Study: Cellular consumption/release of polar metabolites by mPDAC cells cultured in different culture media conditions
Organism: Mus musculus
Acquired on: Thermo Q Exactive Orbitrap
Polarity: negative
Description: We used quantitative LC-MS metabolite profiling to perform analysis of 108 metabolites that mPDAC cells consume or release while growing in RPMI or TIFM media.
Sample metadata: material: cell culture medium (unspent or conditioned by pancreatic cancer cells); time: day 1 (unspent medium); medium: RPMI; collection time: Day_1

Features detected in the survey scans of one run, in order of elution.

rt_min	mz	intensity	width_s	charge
6.63	226.077	4.3e4	11	-
6.63	130.128	2.6e4	7	-
6.63	283.166	2.3e4	12	-
6.63	140.979	2.1e4	35	-
6.63	177.042	2.1e4	8	-
6.65	130.083	1.9e5	13	-
6.65	355.047	2.7e4	18	-
6.65	90.972	2.2e4	62	-
6.65	553.817	2.1e4	8	-
6.65	382.032	1.8e4	7	-
6.67	334.060	1.2e5	14	1
6.67	424.007	2.7e4	8	-
6.67	398.876	2.3e4	20	-
6.67	662.399	2.0e4	12	-
6.67	335.024	2.0e4	8	-
6.67	238.110	2.0e4	44	-
6.67	113.025	1.9e4	30	-
6.67	133.925	1.9e4	37	-
6.67	277.933	1.7e4	26	-
6.69	304.055	1.9e5	12	-
6.69	139.020	1.2e5	12	-
6.69	130.105	3.0e4	18	-
6.69	523.370	2.2e4	11	-
6.69	333.039	2.2e4	13	-
6.71	166.083	6.3e4	29	-
6.71	139.027	3.1e4	20	-
6.71	300.873	3.0e4	14	-
6.71	188.907	2.6e4	15	-
6.71	292.202	2.1e4	57	-
6.71	194.941	2.0e4	31	-
6.73	76.971	1.7e5	44	-
6.73	96.986	5.2e4	116	-
6.73	270.066	4.3e4	14	-
6.73	638.149	2.9e4	12	-
6.73	156.068	2.3e4	36	-
6.73	188.976	2.2e4	7	-
6.73	523.383	1.9e4	13	-
6.75	126.906	1.4e5	20	-
6.75	310.099	9.8e4	25	-
6.75	414.879	2.1e4	13	-
